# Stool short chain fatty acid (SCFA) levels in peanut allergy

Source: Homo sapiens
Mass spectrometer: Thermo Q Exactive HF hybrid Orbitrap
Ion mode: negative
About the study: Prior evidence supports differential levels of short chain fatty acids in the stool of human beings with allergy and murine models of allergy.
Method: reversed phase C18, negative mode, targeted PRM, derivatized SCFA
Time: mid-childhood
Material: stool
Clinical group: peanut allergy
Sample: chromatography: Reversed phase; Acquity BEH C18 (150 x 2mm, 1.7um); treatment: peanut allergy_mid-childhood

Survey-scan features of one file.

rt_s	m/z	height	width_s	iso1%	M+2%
242	190.976	1.6e4	4	-	-
243	340.855	1.3e4	7	-	-
243	277.145	8.9e3	3	-	-
243	194.905	2.5e4	7	-	-
243	221.842	1.8e4	6	-	-
243	269.845	1.5e4	20	-	-
243	271.228	1.3e4	2	-	-
243	269.213	1.3e4	2	-	-
243	258.819	1.3e4	4	-	-
243	207.984	1.2e4	3	-	-
244	334.881	2.4e4	10	-	-
244	193.926	1.7e4	3	-	-
244	252.883	1.5e4	6	-	-
244	308.890	1.4e4	19	-	-
244	267.953	1.2e4	11	-	-
244	363.876	1.2e4	12	-	-
244	288.859	1.2e4	4	-	-
244	388.842	8.2e3	2	-	-
244	358.842	2.3e4	7	-	-
244	258.857	2.1e4	5	-	-
244	171.946	2.0e4	11	-	-
244	294.831	2.0e4	6	-	-
244	280.825	1.4e4	8	-	-
244	406.847	1.3e4	7	-	-
244	253.827	9.3e3	4	-	-
244	310.865	9.1e3	2	-	-
244	388.801	2.6e4	6	-	-
244	172.957	2.4e4	13	-	-
244	236.858	1.2e4	25	-	-
244	324.883	1.1e4	23	-	-
245	229.937	2.9e4	12	-	-
245	209.921	2.9e4	9	-	-
245	208.825	2.2e4	13	-	-
245	198.894	1.5e4	13	-	-
245	154.868	1.5e4	9	-	-
245	290.873	1.4e4	6	-	-
245	175.941	1.1e4	22	-	-
245	266.948	1.0e4	4	-	-
245	220.849	2.6e4	13	-	-
245	161.902	2.4e4	9	-	-
245	237.888	2.2e4	10	-	-
245	330.900	2.2e4	19	-	-
245	235.992	2.2e4	4	-	-
245	281.914	1.8e4	9	-	-
245	304.916	1.7e4	3	-	-
245	325.845	1.4e4	8	-	-
245	200.890	1.4e4	18	-	-
245	379.840	1.3e4	17	-	-
245	162.933	1.3e4	10	-	-
245	268.869	1.3e4	4	-	-
245	286.842	1.2e4	14	-	-
245	175.930	1.1e4	10	-	-
245	375.863	1.1e4	20	-	-
245	385.834	1.1e4	7	-	-
245	348.813	1.0e4	3	-	-
245	255.862	1.0e4	6	-	-
245	276.880	7.5e3	4	-	-
245	157.931	7.3e3	3	-	-
245	300.920	7.1e3	3	-	-
246	150.934	2.1e4	15	-	-
246	240.871	1.0e4	5	-	-
246	184.897	3.0e4	15	-	-
246	223.902	2.9e4	4	-	-
246	340.860	2.7e4	10	-	-
246	266.855	1.9e4	13	-	-
246	314.874	1.6e4	45	-	-
246	330.839	1.4e4	47	-	-
246	318.875	1.3e4	20	-	-
246	181.838	1.1e4	18	-	-
246	233.936	1.1e4	8	-	-
246	175.924	2.5e4	8	-	-
246	342.855	2.2e4	9	-	-
246	332.847	2.1e4	14	-	-
246	174.929	1.7e4	8	-	-
246	261.920	1.3e4	16	-	-
246	257.847	1.3e4	21	-	-
246	332.933	1.2e4	4	-	-
246	266.873	1.2e4	7	-	-
246	323.873	1.1e4	10	-	-
246	156.865	9.9e3	3	-	-
246	285.001	7.6e3	3	-	-
247	223.848	2.3e4	27	-	-
247	387.834	1.9e4	15	-	-
247	186.892	1.8e4	16	-	-
247	189.851	1.0e4	7	-	-
247	150.916	1.0e4	4	-	-
247	367.907	9.7e3	7	-	-
247	179.841	3.3e4	37	-	-
247	233.856	2.6e4	19	-	-
247	207.986	1.1e4	1	-	-
247	176.884	3.3e4	39	-	-
247	217.854	3.2e4	19	-	-
247	166.894	1.9e4	10	-	-
247	254.880	9.0e3	1	-	-
248	200.880	1.7e4	16	-	-
248	252.884	1.5e4	15	-	-
248	204.937	1.4e4	13	-	-
248	323.901	8.9e3	17	-	-
248	299.828	2.2e4	18	-	-
248	193.926	2.1e4	3	-	-
